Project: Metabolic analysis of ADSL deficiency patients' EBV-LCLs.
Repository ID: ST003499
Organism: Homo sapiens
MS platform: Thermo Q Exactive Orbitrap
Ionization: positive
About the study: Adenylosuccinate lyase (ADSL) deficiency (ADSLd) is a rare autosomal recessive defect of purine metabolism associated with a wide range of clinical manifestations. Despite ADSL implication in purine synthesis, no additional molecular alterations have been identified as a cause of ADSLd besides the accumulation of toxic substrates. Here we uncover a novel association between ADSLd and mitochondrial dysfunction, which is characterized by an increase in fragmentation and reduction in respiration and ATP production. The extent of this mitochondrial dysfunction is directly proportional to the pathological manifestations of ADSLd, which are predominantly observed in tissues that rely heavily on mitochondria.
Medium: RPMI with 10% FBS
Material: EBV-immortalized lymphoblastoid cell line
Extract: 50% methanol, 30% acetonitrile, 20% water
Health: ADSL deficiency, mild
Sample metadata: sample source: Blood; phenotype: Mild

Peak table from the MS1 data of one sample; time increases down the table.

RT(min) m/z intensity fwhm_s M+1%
13.72 172.097 2.1e5 327 -
13.72 300.202 2.1e5 405 -
13.72 779.519 2.1e5 25 -
13.72 714.976 1.6e5 42 -
13.75 779.792 1.3e5 28 -
13.75 712.933 1.2e5 11 -
13.77 444.031 3.3e5 23 -
13.77 161.079 1.6e5 24 -
13.77 297.916 1.0e5 102 -
13.77 766.777 8.6e4 15 -
13.77 115.075 8.2e4 149 -
13.79 192.123 1.7e5 15 -
13.79 506.959 1.1e5 24 -
13.81 502.002 5.3e5 26 -
13.81 779.881 8.6e4 6 -
13.83 484.976 2.3e5 19 -
13.85 177.102 5.4e5 28 -
13.85 111.067 1.7e5 278 -
13.85 388.190 9.6e4 15 -
13.87 464.081 2.1e5 10 -
13.87 270.181 1.4e5 234 -
13.87 156.077 1.2e5 79 -
13.90 261.121 5.0e5 138 -
13.90 779.336 9.7e4 10 -
13.90 153.066 8.1e4 54 -
13.92 212.127 1.4e5 23 -
13.92 360.047 1.4e5 269 -
13.94 358.050 1.6e5 269 -
13.94 152.071 1.5e5 393 -
13.94 139.050 1.3e5 17 -
13.94 399.144 1.2e5 47 -
13.94 445.165 7.9e4 49 -
13.96 216.066 3.2e5 265 -
13.96 212.105 2.1e5 22 -
13.96 275.103 1.6e5 97 -
13.96 214.647 1.6e5 11 -
13.96 114.055 1.4e5 397 -
13.96 198.124 1.3e5 191 -
13.96 714.392 1.0e5 23 -
13.96 404.848 9.9e4 78 -
13.96 237.196 8.5e4 22 -
13.96 208.128 8.2e4 18 -
13.98 140.071 1.2e5 309 -
13.98 831.751 9.4e4 9 -
14.02 712.792 1.1e5 9 -
14.04 98.984 3.8e5 12 -
14.09 369.249 9.8e5 14 20
14.09 298.187 2.1e5 15 -
14.09 623.442 1.3e5 15 -
14.09 319.898 9.3e4 138 -
14.11 284.889 1.9e5 107 -
14.11 171.076 8.6e4 14 -
14.11 220.925 8.6e4 109 -
14.13 235.080 3.5e5 138 -
14.13 155.082 1.1e5 153 -
14.15 185.129 5.5e5 17 -
14.15 179.128 4.3e5 8 -
14.15 202.180 2.2e5 408 -
14.15 193.095 1.9e5 104 -
14.15 598.068 1.0e5 9 -
14.19 357.250 3.9e5 13 19
14.21 236.073 2.2e5 130 -
14.21 483.992 1.6e5 29 -
14.26 306.871 1.2e5 111 -
14.26 242.907 8.3e4 63 -
14.30 170.118 1.4e5 343 -
14.32 139.050 1.4e5 13 -
14.37 164.930 6.7e5 219 -
14.37 98.984 3.5e5 15 -
14.39 243.158 3.5e5 14 22
14.39 212.128 1.2e5 30 -
14.39 286.201 8.4e4 237 -
14.45 115.087 2.9e5 18 -
14.45 109.076 9.3e4 187 -
14.47 132.066 4.0e5 5 -
14.47 162.113 2.8e5 5 -
14.47 114.066 2.8e5 5 -
14.47 146.081 2.5e5 343 -
14.47 171.076 2.5e5 8 -
14.47 455.081 2.4e5 10 -
14.47 139.050 1.6e5 58 -
14.47 146.092 1.6e5 58 -
14.47 90.055 1.3e5 33 -
14.47 126.091 8.1e4 218 -
14.49 98.984 3.9e5 5 -
14.49 212.064 9.3e4 29 -
14.51 142.086 1.7e5 326 -
14.51 168.102 7.9e4 86 -
14.54 714.643 1.0e5 13 -
14.56 256.166 2.3e5 324 -
14.56 239.932 1.8e5 184 -
14.56 267.159 8.7e4 126 -
14.58 132.077 5.9e5 4 -
14.58 148.060 2.6e5 6 -
14.58 341.880 9.2e4 113 -
14.60 127.050 2.2e5 388 -
14.60 168.123 1.1e5 168 -
14.60 220.118 9.2e4 318 -
14.60 183.110 9.1e4 9 -
14.60 711.934 8.3e4 17 -
